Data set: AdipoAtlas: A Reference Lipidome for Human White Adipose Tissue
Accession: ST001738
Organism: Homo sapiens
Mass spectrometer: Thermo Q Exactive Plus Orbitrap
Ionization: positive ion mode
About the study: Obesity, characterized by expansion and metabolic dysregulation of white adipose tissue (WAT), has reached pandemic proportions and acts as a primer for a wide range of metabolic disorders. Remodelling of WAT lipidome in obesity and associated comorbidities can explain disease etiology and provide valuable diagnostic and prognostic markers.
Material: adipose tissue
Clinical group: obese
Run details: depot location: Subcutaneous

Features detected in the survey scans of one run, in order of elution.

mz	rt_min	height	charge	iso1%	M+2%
1187.363	6.48	5.0e5	1	68	-
802.632	6.48	3.3e5	-	-	-
792.552	6.48	3.3e5	-	-	-
1187.866	6.48	2.7e5	2	125	-
176.983	6.48	2.7e5	-	-	-
749.505	6.48	2.4e5	-	-	-
1186.358	6.48	2.0e5	-	-	-
794.567	6.49	2.1e6	2	57	-
738.541	6.49	1.8e6	-	-	-
797.590	6.49	1.2e6	2	62	-
214.084	6.49	4.4e5	-	-	-
414.287	6.49	2.7e5	-	-	-
795.573	6.50	2.2e6	2	73	-
175.985	6.50	1.4e6	-	-	-
785.086	6.50	9.8e5	-	-	-
784.077	6.50	7.2e5	-	-	-
754.575	6.50	4.5e5	1	45	-
792.061	6.50	4.0e5	-	-	-
1176.370	6.50	4.0e5	2	82	-
799.641	6.50	3.1e5	-	-	-
399.770	6.51	1.5e6	-	-	-
1173.350	6.51	4.1e5	2	79	-
530.017	6.51	2.9e5	-	-	-
729.563	6.51	2.0e5	-	-	-
714.543	6.51	3.7e5	-	-	-
214.095	6.51	3.5e5	-	-	-
808.522	6.51	2.3e5	-	-	-
184.073	6.52	1.6e6	-	-	-
862.554	6.52	1.1e6	1	46	-
793.068	6.52	6.5e5	-	-	-
786.093	6.52	5.5e5	-	-	-
800.546	6.52	3.9e5	-	-	-
791.557	6.52	3.6e5	-	-	-
819.552	6.52	2.3e5	-	-	-
770.569	6.53	1.9e6	2	81	-
864.570	6.53	1.7e6	1	46	16
783.069	6.53	1.7e6	-	-	-
778.535	6.53	1.4e6	-	-	-
797.528	6.53	1.0e6	-	-	-
798.638	6.53	6.0e5	-	-	-
858.553	6.53	5.5e5	-	-	-
214.085	6.53	3.3e5	-	-	-
1150.858	6.53	3.1e5	2	89	-
822.561	6.53	3.0e5	-	-	-
489.816	6.53	2.7e5	-	-	-
773.080	6.53	2.5e5	-	-	-
1160.343	6.53	2.5e5	-	-	-
828.684	6.53	2.2e5	-	-	-
790.047	6.53	1.9e5	2	103	-
781.051	6.54	8.6e5	-	-	-
1161.346	6.54	7.1e5	-	-	-
721.583	6.54	5.2e5	-	-	-
1163.361	6.54	4.7e5	1	52	-
818.638	6.54	2.6e5	-	-	-
1163.863	6.54	2.4e5	2	102	-
758.524	6.55	5.4e5	-	-	-
774.629	6.55	3.7e5	-	-	-
1157.862	6.55	3.6e5	-	-	-
452.278	6.55	2.5e5	-	-	-
159.970	6.56	2.0e6	-	-	-
399.770	6.56	1.7e6	2	71	-
398.762	6.56	1.6e6	2	41	-
1158.841	6.56	4.0e5	2	82	-
1149.849	6.56	3.0e5	2	162	-
1159.874	6.56	2.8e5	-	-	-
789.545	6.56	2.8e5	-	-	-
829.532	6.56	2.7e5	-	-	-
796.525	6.57	2.1e6	-	-	-
782.061	6.57	1.7e6	-	-	-
799.544	6.57	1.4e6	-	-	-
190.144	6.57	8.9e5	-	-	-
1162.353	6.57	5.5e5	2	91	-
1160.843	6.57	5.5e5	-	-	-
800.653	6.57	3.5e5	-	-	-
189.891	6.57	3.4e5	-	-	-
776.572	6.57	3.1e5	2	104	-
793.572	6.57	2.4e5	-	-	-
779.079	6.57	1.7e6	1	28	-
768.089	6.57	1.0e6	1	41	-
778.552	6.57	8.8e5	2	85	-
779.540	6.57	8.7e5	-	-	-
1161.849	6.57	8.5e5	1	59	-
189.640	6.57	6.2e5	-	-	-
778.073	6.57	5.9e5	2	106	-
777.543	6.57	5.4e5	2	66	-
775.065	6.57	4.7e5	-	-	-
856.537	6.57	4.5e5	1	46	-
190.395	6.57	3.5e5	-	-	-
1158.366	6.57	3.5e5	1	49	-
859.556	6.57	3.3e5	-	-	-
766.535	6.57	2.9e5	-	-	-
396.786	6.58	5.1e5	-	-	-
751.601	6.58	3.2e5	-	-	-
762.060	6.58	2.9e5	-	-	-
204.994	6.58	2.0e5	-	-	-
779.582	6.59	7.6e5	2	62	-
767.082	6.59	6.2e5	-	-	-
759.542	6.59	4.3e5	-	-	-
767.542	6.59	4.3e5	-	-	-
184.073	6.60	2.6e6	-	-	-
